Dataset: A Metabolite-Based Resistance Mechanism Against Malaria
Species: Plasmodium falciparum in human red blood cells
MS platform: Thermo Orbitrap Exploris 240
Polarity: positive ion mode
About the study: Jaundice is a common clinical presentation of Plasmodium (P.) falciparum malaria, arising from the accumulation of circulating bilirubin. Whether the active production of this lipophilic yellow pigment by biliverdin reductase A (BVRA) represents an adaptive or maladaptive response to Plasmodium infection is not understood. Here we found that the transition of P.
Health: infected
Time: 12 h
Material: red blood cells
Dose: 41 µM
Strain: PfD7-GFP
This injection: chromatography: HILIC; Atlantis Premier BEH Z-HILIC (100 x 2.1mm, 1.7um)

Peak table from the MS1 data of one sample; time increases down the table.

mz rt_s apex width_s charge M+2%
842.056 825 1.9e5 6 - -
843.889 825 1.8e5 5 - -
203.223 825 1.8e5 5 - -
316.163 825 1.7e5 6 - -
147.162 825 1.6e5 7 - -
138.114 825 1.5e5 6 - -
134.094 825 1.4e5 7 - -
245.233 825 1.4e5 7 - -
796.474 825 1.3e5 7 - -
840.887 825 1.2e5 7 1 -
843.331 825 1.2e5 12 - -
838.387 825 1.1e5 7 - -
385.145 825 8.8e4 6 - -
802.472 825 8.8e4 7 - -
793.895 825 8.5e4 8 - -
321.106 825 8.3e4 6 - -
838.608 825 7.8e4 24 - -
129.138 826 3.8e5 7 - -
265.187 826 1.2e5 6 - -
218.186 826 1.1e5 6 - -
798.211 826 1.1e5 7 - -
885.633 826 9.3e4 7 - -
889.584 826 9.0e4 14 - -
721.479 826 8.8e4 14 - -
155.079 826 7.9e4 7 - -
373.014 826 7.6e4 12 - -
896.879 826 7.1e4 9 - -
846.942 827 1.5e5 9 - -
841.834 827 9.9e4 17 - -
892.234 827 9.5e4 23 - -
796.315 827 9.1e4 12 - -
842.221 827 8.9e4 16 2 -
838.218 827 8.5e4 17 - -
688.411 827 7.5e4 6 - -
798.998 827 6.9e4 15 - -
799.053 828 1.1e5 11 - -
800.104 828 1.1e5 8 - -
892.879 828 1.1e5 7 - -
840.223 828 9.4e4 8 - -
795.368 828 9.3e4 8 - -
844.665 828 9.1e4 7 - -
837.998 828 7.8e4 16 - -
799.735 828 7.7e4 9 - -
757.051 829 1.9e5 18 2 -
796.737 829 1.3e5 8 - -
891.528 829 1.2e5 19 - -
839.554 829 1.1e5 7 - -
838.107 829 9.0e4 5 - -
850.447 829 8.9e4 7 - -
798.105 829 8.6e4 19 - -
857.167 829 7.5e4 7 - -
794.948 829 7.1e4 7 - -
891.353 829 6.7e4 14 - -
845.885 830 8.1e4 9 - -
723.335 830 7.6e4 8 - -
374.301 831 1.0e5 21 - -
222.029 831 7.3e4 49 - -
799.159 832 2.1e5 5 - -
206.055 832 1.9e5 70 - -
756.400 832 1.3e5 9 - -
896.763 832 1.3e5 11 - -
74.098 832 9.2e4 16 - -
794.998 832 7.3e4 10 - -
218.984 832 7.3e4 30 - -
839.226 832 7.1e4 14 - -
794.788 833 7.6e4 7 - -
798.420 833 7.5e4 14 - -
888.232 834 1.3e5 7 - -
887.289 834 9.3e4 10 - -
756.599 834 7.4e4 7 - -
757.151 835 3.1e5 8 - -
846.886 835 2.1e5 6 - -
347.167 835 1.3e5 7 - -
797.842 835 8.9e4 19 - -
721.526 835 8.4e4 8 - -
896.527 836 1.4e5 6 - -
887.524 836 1.1e5 4 - -
839.107 837 8.3e4 7 - -
892.410 837 7.5e4 4 - -
891.295 837 6.8e4 6 - -
335.192 838 2.5e5 7 - -
805.635 838 1.3e5 10 - -
798.210 838 1.0e5 4 - -
798.158 838 9.6e4 9 - -
838.499 838 7.1e4 6 - -
844.001 838 1.4e5 7 - -
858.338 839 6.7e4 8 - -
723.193 840 1.2e5 4 - -
891.705 840 1.1e5 6 - -
796.473 840 1.1e5 9 - -
891.823 840 9.8e4 9 - -
756.449 840 8.9e4 6 - -
346.040 840 8.2e4 6 - -
309.165 840 7.4e4 7 - -
885.409 840 7.3e4 7 - -
324.059 841 2.5e5 7 - -
802.366 841 1.3e5 3 - -
893.880 841 1.3e5 5 - -
850.168 841 1.2e5 16 - -
469.049 841 1.1e5 7 - -
892.939 841 1.1e5 15 - -
840.887 841 7.4e4 13 - -
892.998 842 1.5e5 18 - -
893.470 842 1.0e5 7 - -
840.166 842 9.8e4 18 - -
894.053 842 8.4e4 12 - -
850.110 842 7.2e4 10 - -
797.895 843 1.2e5 19 - -
893.936 843 1.2e5 5 - -
893.411 843 1.1e5 14 - -
887.350 843 1.0e5 15 - -
839.165 843 7.8e4 16 - -
799.998 843 7.6e4 6 - -
796.157 844 1.3e5 15 - -
888.174 844 1.2e5 12 - -
889.646 844 1.2e5 18 - -
800.155 844 1.2e5 9 - -
896.762 844 1.1e5 11 - -
798.578 844 9.8e4 20 - -
688.592 844 9.2e4 10 - -
896.879 844 8.9e4 10 - -
896.467 845 1.9e5 6 - -
893.995 845 1.5e5 13 - -
887.938 845 1.5e5 17 - -
723.240 845 1.5e5 14 - -
798.684 845 1.0e5 8 - -
842.887 845 8.6e4 18 - -
798.050 846 1.5e5 9 - -
850.447 846 1.2e5 18 - -
839.554 846 1.0e5 8 - -
758.450 846 9.5e4 13 - -
805.845 846 7.9e4 17 - -
886.468 846 7.8e4 8 - -
844.942 846 7.4e4 9 - -
795.999 846 7.0e4 8 - -
842.444 848 2.0e5 6 - -
838.108 848 1.6e5 12 - -
838.163 848 1.1e5 14 2 -
890.116 848 1.1e5 10 - -
890.233 848 1.1e5 8 - -
630.070 848 1.1e5 6 - -
798.000 848 8.7e4 20 - -
889.291 848 7.7e4 9 - -
779.791 848 7.0e4 10 - -
608.088 849 3.9e5 8 1 -
688.547 849 2.0e5 10 - -
842.554 849 1.9e5 12 - -
838.386 849 1.4e5 6 1 -
795.474 849 1.3e5 4 - -
800.208 849 1.2e5 12 - -
839.665 849 1.1e5 27 - -
798.789 849 1.0e5 6 - -
888.409 849 1.0e5 9 - -
889.526 849 9.1e4 18 - -
887.466 849 8.6e4 13 - -
841.998 849 8.1e4 19 - -
798.210 849 7.8e4 7 - -
845.720 849 7.7e4 9 - -
899.114 849 7.6e4 4 - -
779.426 849 7.3e4 10 - -
800.102 850 1.4e5 18 - -
757.001 850 1.3e5 33 - -
894.113 850 1.0e5 21 - -
319.161 850 3.4e5 7 - -
840.721 850 1.5e5 15 - -
839.442 850 1.4e5 11 - -
799.893 850 1.2e5 13 - -
837.997 850 1.2e5 28 2 -
758.402 850 1.1e5 6 - -
840.778 850 8.0e4 18 - -
891.353 850 7.6e4 7 - -
796.052 851 1.2e5 29 - -
846.609 851 9.1e4 15 - -
838.218 851 8.7e4 17 - -
779.517 851 8.2e4 15 - -
858.336 851 7.7e4 8 - -
799.105 852 2.4e5 11 - -
890.293 852 1.2e5 6 - -
794.630 852 1.2e5 21 - -
794.789 852 8.9e4 15 - -
759.201 853 1.8e5 13 - -
888.232 853 1.6e5 17 - -
840.167 853 1.0e5 13 - -
799.686 853 8.3e4 7 - -
892.937 854 1.8e5 10 - -
892.233 854 1.5e5 12 - -
844.551 854 1.4e5 7 - -
375.321 854 1.3e5 84 - -
802.103 854 1.3e5 7 - -
756.399 854 9.7e4 11 - -
837.441 854 8.9e4 9 2 -
846.441 854 7.5e4 10 - -
721.096 855 2.3e5 11 3 -
796.105 855 2.2e5 6 - -
887.997 855 1.6e5 5 - -
798.526 855 1.2e5 13 - -
844.607 855 1.1e5 8 3 -
892.353 855 1.0e5 23 - -
887.643 855 9.2e4 6 - -
839.722 855 8.8e4 20 - -
888.527 855 8.0e4 17 - -
848.884 855 7.7e4 19 - -
887.822 855 6.9e4 15 - -
892.879 856 1.5e5 10 - -
805.687 856 1.2e5 17 - -
839.334 856 1.2e5 9 2 -
838.330 856 1.0e5 13 - -
800.262 856 9.7e4 6 - -
759.150 856 9.1e4 6 - -
760.048 856 9.0e4 5 - -
721.287 857 2.7e5 7 - -
798.367 857 1.7e5 5 - -
885.689 857 1.7e5 5 - -
441.110 857 1.3e5 6 - -
794.894 857 1.2e5 21 - -
756.450 857 1.2e5 12 - -
843.053 857 1.0e5 8 - -
805.793 857 9.7e4 6 - -
837.386 857 8.3e4 7 - -
887.878 857 7.2e4 16 - -
899.052 857 7.0e4 8 - -
88.562 857 7.0e4 13 - -
688.456 857 6.9e4 6 - -
794.103 857 6.6e4 5 - -
799.475 858 3.5e5 9 - -
794.154 858 1.8e5 5 - -
896.645 858 1.5e5 13 - -
794.737 858 1.3e5 13 - -
797.843 858 1.2e5 16 1 96
837.496 858 1.2e5 6 - -
887.525 858 1.1e5 10 - -
887.113 858 9.9e4 7 - -
797.580 858 9.0e4 7 - -
892.820 859 1.4e5 12 - -
798.106 859 1.2e5 8 - -
798.999 859 1.2e5 20 - -
797.631 859 1.2e5 5 - -
891.586 859 1.2e5 17 - -
844.111 859 8.4e4 11 - -
839.277 859 7.4e4 14 - -
896.289 860 1.7e5 12 - -
840.888 860 1.6e5 14 - -
842.110 860 1.4e5 17 - -
839.555 860 9.9e4 7 - -
795.578 860 8.3e4 6 - -
759.251 861 2.4e5 4 - -
838.942 861 2.4e5 18 - -
798.053 861 1.6e5 7 - -
891.823 861 1.4e5 5 - -
755.099 861 1.4e5 14 - -
858.224 861 1.1e5 9 - -
888.761 861 9.7e4 7 - -
894.526 861 9.1e4 6 - -
765.404 861 7.3e4 7 - -
845.828 861 6.9e4 6 3 -
844.219 861 1.4e5 15 2 -
837.832 861 1.2e5 6 - -
839.608 861 1.1e5 16 - -
885.464 861 1.1e5 10 - -
887.056 861 1.1e5 15 - -
848.942 861 8.2e4 7 - -
893.174 862 2.9e5 5 - -
840.276 862 2.4e5 5 - -
842.832 862 2.0e5 17 - -
797.686 862 1.4e5 7 - -
888.410 862 1.4e5 13 - -
799.737 862 9.8e4 9 - -
794.682 863 2.4e5 8 - -
800.051 863 1.7e5 4 - -
838.052 863 1.5e5 18 - -
757.701 863 1.5e5 13 - -
838.998 863 1.4e5 10 - -
893.819 863 1.1e5 29 - -
798.946 863 1.1e5 9 - -
844.887 863 1.0e5 9 - -
843.056 863 9.4e4 9 - -
844.663 864 1.8e5 16 - -
802.260 864 1.8e5 8 - -
885.631 864 1.8e5 6 - -
886.348 864 1.7e5 12 - -
723.335 864 1.6e5 12 - -
887.469 864 1.1e5 6 - -
857.168 864 9.7e4 19 - -
855.781 864 8.1e4 9 - -
793.261 864 8.1e4 5 - -
798.630 864 7.7e4 4 - -
687.081 865 2.2e5 9 - -
887.231 865 1.9e5 5 - -
892.234 865 1.7e5 9 - -
838.720 865 1.6e5 7 1 -
858.168 865 1.6e5 7 - -
892.293 865 1.6e5 28 - -
887.174 865 1.4e5 13 - -
799.892 865 1.2e5 6 - -
718.011 865 1.0e5 14 - -
261.037 865 9.9e4 22 - -
850.447 866 1.8e5 14 - -
234.144 866 1.8e5 6 - -
888.469 866 1.3e5 7 1 -
794.998 866 1.2e5 16 - -
793.945 866 1.2e5 21 - -
887.585 866 1.1e5 11 - -
283.018 866 7.3e4 17 - -
842.167 867 3.3e5 5 - -
838.609 867 1.9e5 9 - -
891.527 867 1.8e5 19 - -
794.578 867 1.6e5 16 - -
857.268 867 1.4e5 8 - -
890.233 867 1.1e5 11 - -
850.559 867 1.1e5 5 - -
758.451 867 1.1e5 6 - -
886.230 867 1.1e5 6 - -
793.737 867 1.0e5 7 - -
889.528 867 8.6e4 7 - -
128.070 867 7.3e4 147 - -
842.721 868 2.3e5 8 - -
847.108 868 2.0e5 9 - -
798.316 868 1.7e5 25 - -
850.504 868 1.4e5 7 - -
893.529 868 1.3e5 45 - -
797.948 868 1.2e5 6 - -
688.456 868 1.2e5 33 - -
844.274 868 1.2e5 31 3 -
756.400 868 1.1e5 11 - -
843.220 868 1.1e5 16 - -
796.681 868 1.1e5 5 - -
723.289 868 1.0e5 11 - -
797.633 868 9.1e4 8 - -
887.881 868 8.8e4 6 - -
793.841 868 6.9e4 7 - -
759.651 869 2.0e5 29 - -
896.584 869 2.0e5 15 - -
842.053 869 1.7e5 6 - -
794.101 869 1.5e5 17 - -
756.500 869 1.3e5 13 - -
798.368 869 1.1e5 10 - -
124.039 869 1.0e5 69 - -
839.441 869 9.2e4 14 - -
840.498 870 3.8e5 10 - -
757.652 870 2.3e5 4 - -
798.421 870 1.7e5 37 - -
797.894 870 1.4e5 23 - -
892.352 871 1.9e5 15 - -
799.685 871 1.8e5 7 - -
805.583 871 1.6e5 6 - -
892.587 871 1.2e5 6 - -
848.163 871 1.1e5 6 - -
845.551 871 1.1e5 6 - -
225.015 871 8.5e4 21 - -
894.526 871 7.8e4 6 - -
858.392 871 7.5e4 14 - -
278.063 871 7.5e4 14 - -
841.944 872 2.2e5 8 - -
891.467 872 1.8e5 22 - -
844.218 872 1.7e5 15 - -
896.761 872 1.7e5 21 - -
723.526 872 1.5e5 6 - -
846.997 872 1.4e5 37 - -
756.550 872 1.4e5 17 - -
794.262 872 1.3e5 24 - -
800.207 872 1.3e5 31 - -
331.147 872 9.2e4 7 - -
98.974 872 7.9e4 25 - -
840.221 873 3.5e5 8 - -
891.762 873 1.8e5 22 - -
891.352 873 1.6e5 23 - -
896.880 873 1.0e5 8 - -
758.250 873 1.0e5 11 - -
755.149 873 1.0e5 7 - -
837.829 873 7.8e4 15 - -
843.834 873 5.7e5 4 - -
896.348 873 1.9e5 18 - -
896.408 873 1.7e5 29 - -
889.057 873 1.4e5 15 - -
805.422 873 1.4e5 6 - -
794.156 873 9.8e4 11 - -
842.332 874 2.3e5 4 - -
798.158 874 1.7e5 10 - -
890.116 874 1.7e5 8 - -
797.684 874 1.6e5 7 - -
839.665 874 1.5e5 12 - -
885.521 874 1.4e5 14 - -
838.054 874 1.3e5 11 3 -
889.115 874 1.2e5 11 - -
857.769 874 1.1e5 28 - -
858.338 874 9.6e4 6 - -
888.762 874 9.1e4 6 - -
890.293 875 1.9e5 7 - -
802.208 875 1.6e5 21 - -
799.944 875 1.6e5 29 - -
889.528 875 1.5e5 7 - -
838.665 875 1.5e5 11 - -
889.467 875 1.3e5 26 - -
721.525 875 1.3e5 11 - -
886.703 875 1.1e5 8 - -
779.791 875 1.1e5 20 - -
805.477 875 1.1e5 18 - -
796.525 875 1.1e5 25 - -
892.702 875 1.1e5 16 - -
848.940 875 1.0e5 6 - -
